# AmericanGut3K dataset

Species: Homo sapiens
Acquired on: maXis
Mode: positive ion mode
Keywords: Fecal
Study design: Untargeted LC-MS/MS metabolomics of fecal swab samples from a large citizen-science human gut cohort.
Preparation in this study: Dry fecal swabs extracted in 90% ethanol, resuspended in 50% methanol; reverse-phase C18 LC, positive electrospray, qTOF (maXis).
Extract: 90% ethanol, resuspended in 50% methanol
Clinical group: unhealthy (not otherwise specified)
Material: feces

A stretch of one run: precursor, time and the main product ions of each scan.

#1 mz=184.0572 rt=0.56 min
91.0529 12
97.9753 10
113.9691 13
115.9792 13
121.0754 8
123.0431 9
124.0452 19
131.9718 24
137.0780 32
138.0789 7
141.9556 18
142.9591 9
148.0396 21
155.9758 7
159.9688 47
160.9774 12
164.9799 5
165.0519 8
166.0490 100
177.9773 12
184.0588 43

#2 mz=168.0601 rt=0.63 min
84.9574 13
85.9608 3
89.0592 35
102.9685 2
113.0355 4
122.0609 5
123.1165 4
125.9889 6
133.0825 4
139.9796 3
143.9940 3
144.9704 5
146.0586 4
149.9700 3
150.0397 3
151.0349 3
151.0660 3
151.0948 100
162.0029 3
168.0607 78

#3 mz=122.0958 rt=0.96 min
96.9909 4
122.0963 100

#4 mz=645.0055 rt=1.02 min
203.0281 10
259.8728 11
264.9504 16
313.0075 14
330.8589 10
350.9550 19
396.1146 20
461.1826 10
463.0847 21
586.0614 11
601.7334 15
642.2671 9
642.5117 13
643.1813 11
643.2420 100

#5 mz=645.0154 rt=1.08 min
121.0971 14
295.1296 10
324.1974 15
377.9859 18
387.8311 13
436.9772 15
439.0011 15
460.9211 20
480.3135 32
493.9836 20
509.8765 14
599.0662 12
613.8880 12
616.3941 12
625.0555 11
641.5088 14
643.0189 14
643.2327 100
645.0170 65

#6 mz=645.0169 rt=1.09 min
97.0266 6
225.0726 7
246.0626 8
276.0702 6
295.0414 8
381.1410 6
384.9192 6
423.1479 7
438.0644 6
465.1803 5
492.8305 5
494.8980 5
506.8890 8
530.8052 10
531.1138 8
534.0754 12
643.0754 5
643.2422 100

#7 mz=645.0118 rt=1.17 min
143.0732 11
310.9898 10
349.1099 17
384.0253 7
412.0074 7
416.9487 7
472.8884 10
475.9683 10
486.0969 7
527.8668 7
537.9972 8
550.8835 10
551.0320 10
564.1239 8
574.4279 11
583.2206 13
602.0137 10
641.5051 10
642.7348 10
643.2457 100
645.0101 62

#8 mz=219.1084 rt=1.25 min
90.0522 98
95.0379 11
98.0215 17
102.0533 8
103.0718 21
104.0751 9
116.0350 22
116.9823 9
118.9450 10
124.0753 17
132.1071 12
139.0311 10
142.0852 9
158.1153 15
166.0873 14
184.0939 36
195.0201 9
200.0788 9
202.1045 100
210.2036 10
217.1041 69
219.1117 78

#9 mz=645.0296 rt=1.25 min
160.0431 13
202.0739 11
217.1031 8
241.9025 11
318.0374 12
329.9898 9
337.0066 16
367.2650 9
367.6506 16
424.9691 12
449.1236 13
481.1987 8
523.1895 9
542.4084 8
583.0721 9
602.0309 8
602.2490 20
603.0015 9
625.1966 16
641.5292 15
641.9885 10
643.2404 100

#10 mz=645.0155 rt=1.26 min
246.0099 16
261.0864 14
332.1074 19
333.9865 22
350.0002 19
352.0323 19
384.7820 15
385.9106 14
403.0151 15
416.8632 16
423.1365 15
441.0307 15
452.9915 15
534.0428 17
536.1048 16
544.9601 17
562.4551 21
602.0275 23
643.0146 16
643.1742 25
643.2426 100
645.0159 59

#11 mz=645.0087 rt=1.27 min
158.9221 9
261.0992 9
268.0740 11
290.9583 9
306.9731 8
354.1083 11
360.9876 7
458.1051 6
463.1671 7
490.4362 10
536.0016 7
536.3979 8
583.2215 8
583.8432 9
592.8796 11
608.9009 7
630.1929 6
642.0443 8
642.8941 7
643.2456 100
645.0057 56

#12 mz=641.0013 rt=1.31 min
143.0700 100
249.0811 48
267.9425 75
269.9373 50
295.0697 41
330.1084 95
332.9400 32
377.0621 41
481.1877 30
504.8842 46
508.9031 50
517.6531 32
519.0209 43
521.9961 98
565.2045 41
583.2299 50
593.9584 32
602.0588 43
608.7637 38
614.2879 55

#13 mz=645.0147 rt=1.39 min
221.1043 16
261.0954 15
423.1540 19
423.9758 18
424.7912 19
427.0591 14
459.7628 17
506.4478 17
559.9963 12
574.0999 23
583.1824 11
590.7895 14
622.0296 11
632.0158 15
641.4924 17
642.0259 14
643.2468 100
645.0084 72

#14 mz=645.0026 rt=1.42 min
153.1938 9
191.1772 8
201.0370 9
292.9891 6
352.9374 8
353.0502 7
396.9367 7
398.9307 7
407.1498 5
415.9673 9
423.1608 9
467.0254 6
476.0334 8
484.9967 6
493.0919 9
498.1751 6
510.9226 8
520.3972 12
640.9962 7
641.5017 18
643.2499 59
645.0113 100

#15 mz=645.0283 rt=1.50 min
167.9412 6
320.7871 7
331.1087 9
354.0818 5
373.9696 6
382.8152 8
423.1509 6
435.0513 7
446.1830 7
462.9932 7
485.5003 10
497.8784 7
516.4433 9
590.4373 6
603.0258 5
605.9476 10
641.7857 5
643.2455 58
645.0191 100

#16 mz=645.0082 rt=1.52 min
294.8291 11
361.0379 14
389.1425 8
392.8089 12
401.9881 8
422.8115 9
429.7690 8
436.9570 8
438.9663 13
475.9951 8
524.1989 12
544.8311 7
551.9545 8
602.0500 12
612.1354 10
643.2395 73
645.0128 100

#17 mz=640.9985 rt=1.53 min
113.0611 71
221.1018 100
310.9866 67
314.9408 33
317.1386 41
334.9496 39
350.9738 33
355.0770 61
377.8779 71
380.7577 33
435.1714 69
455.0275 37
460.9772 35
518.0162 49
552.9688 55
582.0117 33
597.9601 37
602.0068 35
620.9556 61

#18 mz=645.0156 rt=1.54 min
190.9920 8
210.0149 10
287.7993 8
312.0695 12
380.9266 7
403.1426 8
405.1284 8
409.0267 7
434.9560 8
481.1801 7
536.9119 10
543.2267 7
558.0135 7
562.9178 7
576.0652 14
577.9592 10
583.2182 8
643.1797 9
643.2360 46
645.0101 100

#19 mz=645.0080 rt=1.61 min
202.0113 8
260.0589 8
261.0888 9
312.0364 15
330.9571 11
381.0544 15
382.9903 9
409.0306 14
413.0124 11
416.9742 12
426.8244 10
491.5195 12
502.1965 14
512.7949 10
543.0309 15
555.0975 10
580.5492 10
584.9483 9
586.9422 9
605.2516 8
643.2490 100
645.0063 61

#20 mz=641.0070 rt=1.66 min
185.0774 45
203.0874 82
221.0997 100
311.0508 55
396.9355 45
417.0031 39
425.4120 68
463.1854 64
482.8749 41
490.7535 59
517.9958 36
518.8560 41
540.8195 39
601.9866 75
605.5182 66
617.9806 66
619.9684 36

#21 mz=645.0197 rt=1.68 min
284.8534 17
322.9702 11
384.8164 9
412.8716 8
476.8287 15
583.2234 16
587.0955 11
609.6682 15
641.5072 16
643.2379 100
645.0233 37

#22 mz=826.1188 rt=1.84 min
167.0708 7
172.0934 6
188.0707 21
189.0666 12
204.0374 5
205.0927 21
206.0924 11
416.9527 5
435.3446 5
448.0151 5
455.9890 6
475.9911 8
477.9787 9
539.9993 8
599.4582 9
603.0474 6
622.0261 100
623.0325 17
644.0178 6
673.0327 10
760.0737 6
808.5417 5

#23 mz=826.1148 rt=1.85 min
146.0572 11
188.0695 15
189.0735 8
205.0983 12
206.0261 5
206.9767 3
249.9004 8
249.9890 3
279.1453 3
331.9621 6
393.9653 4
463.1752 3
477.9853 3
540.0045 4
551.3656 3
580.9774 3
602.9698 3
622.0272 100
623.0244 14
644.0001 3
657.5948 4
764.9457 3

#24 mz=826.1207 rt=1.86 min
130.0636 4
146.0557 5
159.0892 4
167.9379 4
188.0679 15
205.0136 5
205.0935 22
206.0985 9
245.9347 4
269.0557 6
331.9486 6
393.9692 10
409.1529 7
414.9251 6
415.9723 4
455.9885 6
477.9864 10
540.0114 22
597.2871 6
622.0291 100
623.0388 13
624.0265 6

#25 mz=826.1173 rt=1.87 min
146.0561 4
170.0591 2
187.0231 4
188.0708 18
189.0753 4
190.0488 2
202.9429 3
205.0951 29
206.0990 5
246.0848 2
353.9573 3
393.9693 3
396.1047 3
477.9593 3
492.1582 3
540.0031 5
550.1573 3
621.9646 3
622.0278 100
623.0245 13
624.0301 3
644.0036 4

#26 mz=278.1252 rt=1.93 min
101.0184 19
116.0665 89
119.0426 15
131.0893 19
136.0732 69
137.0728 14
147.0444 21
149.0096 21
152.0673 19
171.0596 27
185.0053 19
216.0949 21
220.1039 18
223.1053 21
236.9519 17
240.0670 16
247.8847 19
255.9747 19
259.1132 100
262.1074 27
273.9392 23
278.1275 74

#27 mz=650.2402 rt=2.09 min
126.0562 13
138.0526 11
150.0521 66
151.0549 14
168.0650 36
182.0379 16
186.0731 23
200.0553 16
228.0886 25
261.1329 13
319.0824 11
319.9981 14
329.1391 12
427.1256 17
445.1440 100
446.1411 16
449.0933 11
451.1982 20
534.2297 43
561.2012 12
591.7990 11
634.2363 13

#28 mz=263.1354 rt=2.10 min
261.0880 2
261.1295 100
263.1334 24

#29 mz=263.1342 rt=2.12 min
261.1293 100
263.1345 23

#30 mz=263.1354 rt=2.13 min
261.1311 100
263.1344 29

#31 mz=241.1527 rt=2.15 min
89.0584 100
90.0647 17
133.0852 28
134.0889 82
135.0874 7
140.0649 11
152.0993 12
175.1162 9
177.0236 7
177.1087 7
178.0460 7
178.1180 20
188.9195 5
211.1444 7
239.1546 15

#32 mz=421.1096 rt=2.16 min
107.0873 4
138.0538 4
153.0587 5
185.0748 4
193.9109 4
195.0596 4
199.0713 8
200.9219 4
239.0816 4
239.1553 4
252.0814 5
281.0392 4
299.0649 10
304.1882 3
313.0833 4
319.0076 4
347.1837 4
355.0495 5
387.1452 5
397.0420 4
405.1277 4
421.1144 100

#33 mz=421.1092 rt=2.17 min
86.0935 5
93.0695 6
133.0975 9
187.1410 6
188.1492 10
199.9267 5
204.0803 6
227.2106 7
229.1129 5
229.1636 5
255.0179 6
290.0910 6
295.1736 6
316.9942 7
320.0623 5
341.1073 6
344.9854 5
357.2186 5
375.1667 7
380.0639 6
405.0541 8
421.1098 100

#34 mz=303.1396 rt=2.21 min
87.0397 7
121.0367 8
128.1053 6
171.9701 8
173.1012 8
178.0559 9
216.0397 8
224.0881 7
231.9779 9
245.1245 17
249.1157 8
258.0760 9
261.9054 5
271.0478 10
276.0497 6
285.1282 7
303.1403 100

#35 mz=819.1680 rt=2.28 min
190.0156 6
196.0604 7
208.0291 25
218.0423 4
226.0346 20
234.0073 8
270.0252 20
271.0290 5
288.0395 5
367.0583 4
385.0699 30
386.0751 9
403.0824 26
404.0851 4
412.0542 4
429.0592 20
430.0636 6
447.0709 100
448.0717 21
449.0742 4
624.1113 40
625.1127 12

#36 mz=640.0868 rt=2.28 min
196.0634 9
197.0547 6
205.9883 11
222.1034 5
223.9972 8
267.9905 6
302.0446 6
315.0389 6
321.2219 5
340.0126 8
357.0161 6
367.0049 6
383.0338 24
384.0219 8
403.0484 7
427.0171 17
444.0226 18
445.0317 100
446.0277 15
447.1300 6
463.0362 10
541.6922 6

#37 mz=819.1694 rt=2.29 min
190.0140 8
196.0595 4
208.0269 20
226.0376 26
234.0065 7
244.0515 4
250.0373 5
252.0169 13
270.0262 18
341.0762 4
359.0984 4
385.0694 39
386.0700 3
403.0840 26
404.0801 4
429.0592 30
430.0507 4
447.0273 5
447.0699 100
448.0725 18
624.1180 31
625.1194 15

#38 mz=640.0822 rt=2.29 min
183.9646 5
187.9886 6
194.9491 5
196.0575 13
205.9966 5
218.0344 20
223.9986 13
265.1455 5
267.9857 14
295.0184 5
331.0244 5
368.0032 6
383.0325 25
423.0085 5
427.0223 13
443.0331 5
444.0227 33
444.9884 5
445.0333 100
446.0358 24
448.0338 6
463.0349 5

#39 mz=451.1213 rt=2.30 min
82.0312 4
121.0661 4
128.0691 5
142.9367 8
156.0287 3
166.9988 4
196.0586 8
223.9990 5
233.1276 5
256.0618 3
256.1313 4
270.9871 3
291.1096 4
314.1168 5
331.1707 6
352.1842 3
366.3061 4
387.0904 4
431.2453 5
448.1827 5
449.1540 11
451.1209 100

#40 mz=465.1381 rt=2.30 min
109.0012 6
130.0952 5
135.0680 6
136.9640 5
177.0852 6
196.0274 6
196.0582 12
208.0276 6
215.0972 6
238.1393 5
247.0862 6
259.1148 5
266.1646 5
267.0275 6
269.1026 9
271.1503 7
306.1657 8
311.1335 5
357.6661 6
386.1451 5
462.2164 14
465.1380 100

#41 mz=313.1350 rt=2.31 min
87.0417 14
89.0614 11
103.0355 47
133.0872 18
147.0620 13
151.0949 12
163.0956 11
175.0936 8
178.0470 20
190.0193 14
191.0822 9
196.0583 20
208.0292 9
236.0938 9
251.1454 11
260.0926 8
270.0271 11
279.1422 15
288.0365 8
296.1109 10
297.1561 100
298.1545 9

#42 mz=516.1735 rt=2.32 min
136.0413 7
144.0788 6
149.1406 7
189.0439 7
199.0475 6
207.0453 7
226.0728 6
232.1411 6
233.0670 11
244.1262 6
251.0753 11
277.0907 19
303.1044 6
307.1281 6
320.1542 6
321.1227 100
322.1147 9
345.9886 6
436.1309 8
453.2258 8
486.9777 6
516.1750 23

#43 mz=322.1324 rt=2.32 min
193.0584 2
226.0372 3
262.1323 6
303.1394 2
319.1347 3
320.1387 100
322.1349 12

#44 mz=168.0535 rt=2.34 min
86.9619 1
95.0237 3
100.0266 2
100.9924 2
117.0378 3
126.0428 13
126.1222 2
134.9708 2
139.0509 16
145.0111 4
148.0538 10
149.0822 1
158.9684 2
161.0054 1
163.0262 5
168.0533 100

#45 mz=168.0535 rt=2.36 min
84.9570 9
109.0238 4
121.0732 2
123.0899 3
125.9838 5
126.0442 9
126.9945 3
132.9782 3
139.0503 10
145.0039 4
146.0379 4
148.0556 13
168.0527 100

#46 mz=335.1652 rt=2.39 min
120.0792 6
139.1179 4
148.0395 6
184.0781 9
205.1161 4
207.9878 4
211.0878 4
217.0985 7
224.1030 4
233.0711 5
240.0693 5
244.1192 4
258.1120 5
273.0602 6
303.1423 23
305.1672 4
307.1309 6
310.0975 4
317.1111 14
331.2369 5
333.1093 66
335.1668 100

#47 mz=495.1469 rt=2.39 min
111.0838 7
120.0766 6
136.0363 6
138.0462 7
152.1027 9
161.1387 7
197.0094 7
199.0837 7
228.0861 8
264.9364 9
285.1244 7
289.0794 6
294.1095 7
299.0566 10
319.8316 7
325.1268 6
375.1884 10
431.1481 8
448.7363 9
472.0189 8
492.2052 8
495.1501 100

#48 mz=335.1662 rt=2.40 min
120.0822 5
142.0845 4
184.0102 5
190.9525 4
220.9468 4
230.1770 5
245.0058 4
257.1229 4
275.1056 5
303.1410 30
310.9223 6
315.0489 3
317.1183 15
317.1651 3
318.0990 4
318.1515 4
319.1096 4
319.1680 6
333.0614 4
333.1133 29
333.1510 6
335.1673 100

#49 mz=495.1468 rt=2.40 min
137.0255 5
143.9418 5
169.0931 4
192.0663 6
192.8793 4
201.0752 6
216.9291 4
222.1448 5
226.1052 4
302.1075 6
315.0755 5
328.1889 5
331.1703 4
346.8011 5
347.1644 9
375.2016 8
376.2098 6
393.1200 5
477.2172 7
493.0193 4
493.1411 5
495.1472 100

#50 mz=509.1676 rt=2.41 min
133.0869 4
142.0616 6
159.1135 3
160.0269 4
228.1368 7
231.1074 7
243.1274 6
270.1120 3
283.1273 6
295.0669 3
319.0524 3
343.9996 3
345.0509 7
349.1516 7
349.1834 14
362.9681 5
363.1725 5
368.1039 5
425.1866 4
495.1916 4
507.1457 6
509.1619 100

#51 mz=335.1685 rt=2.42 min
97.0977 7
120.0807 4
139.1206 4
173.1201 4
179.0723 5
188.1429 5
195.0052 5
226.0849 6
226.0985 6
235.1111 3
239.0755 5
245.1242 4
249.9654 5
257.0952 5
274.0436 4
277.1496 5
303.1387 30
317.1095 5
329.6735 6
333.1128 11
333.1479 4
335.1661 100

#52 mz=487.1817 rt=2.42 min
87.0570 9
117.0699 8
127.0843 9
143.1240 12
166.0871 8
199.1417 8
233.0611 11
271.0428 10
277.0878 8
318.9548 8
331.1779 9
356.1091 8
361.1870 8
371.7893 9
393.2118 100
394.2267 14
407.1831 13
408.8766 10
409.1596 11
437.0127 9
441.2280 10
487.1829 47

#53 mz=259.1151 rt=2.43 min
79.0539 6
105.0428 5
167.1112 6
178.0540 5
211.0388 11
216.0923 7
235.0463 4
240.1028 7
242.1713 5
248.9784 9
259.1142 100

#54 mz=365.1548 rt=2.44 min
117.0705 1
125.0202 1
199.8426 2
199.9862 1
219.1463 1
222.9534 2
243.2095 1
251.0748 1
261.1593 1
280.1786 1
318.0773 2
319.1288 2
322.0400 1
346.1625 2
347.3314 2
363.1624 58
365.1558 100

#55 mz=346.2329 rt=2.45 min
89.0588 38
90.0629 3
133.0851 43
134.0882 4
177.1114 17
178.1141 3
221.1368 4
239.1484 3
283.1743 3
327.2004 100
328.2040 30
329.2049 5
344.2280 6

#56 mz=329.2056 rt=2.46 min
89.0587 88
90.0619 6
107.0696 3
133.0844 100
134.0876 11
177.1109 42
178.1133 6
195.1201 3
221.1365 8
239.1475 7
283.1744 7
284.1783 2
327.1997 97
329.2041 4

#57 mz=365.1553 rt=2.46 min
305.1563 11
363.1619 100
365.1555 54

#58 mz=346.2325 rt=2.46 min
89.0587 43
90.0617 2
133.0848 47
134.0875 5
177.1107 18
178.1148 2
183.0768 3
221.1376 4
239.1475 3
283.1730 3
327.2003 100
328.2036 27
329.2058 5
344.2266 6

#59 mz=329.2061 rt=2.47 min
87.0440 2
89.0588 88
90.0620 6
107.0690 3
133.0849 98
134.0883 10
177.1111 40
178.1146 6
195.1217 2
221.1371 7
239.1484 7
283.1730 8
327.2007 100
329.2062 4

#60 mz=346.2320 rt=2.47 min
89.0587 48
90.0620 3
133.0847 46
134.0879 5
177.1116 17
178.1132 3
221.1369 5
239.1475 3
283.1742 4
327.2006 100
328.2042 29
329.2084 6
344.2271 7

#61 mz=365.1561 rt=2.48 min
305.1565 12
363.1620 100
365.1597 12

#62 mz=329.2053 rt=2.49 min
89.0585 89
90.0621 6
133.0849 100
134.0882 11
135.0968 2
177.1109 42
178.1126 3
195.1228 4
221.1365 11
239.1456 9
283.1760 10
327.2001 89
329.2076 3

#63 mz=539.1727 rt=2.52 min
89.0621 2
92.1145 4
95.0445 2
133.0882 3
180.0447 2
195.0573 2
195.1165 2
239.0827 3
241.0922 2
277.0557 2
327.1393 2
331.0465 2
377.1506 4
387.0676 3
391.2023 3
400.1334 3
419.2268 10
421.2326 2
439.2514 4
440.0884 2
537.1628 5
539.1729 100
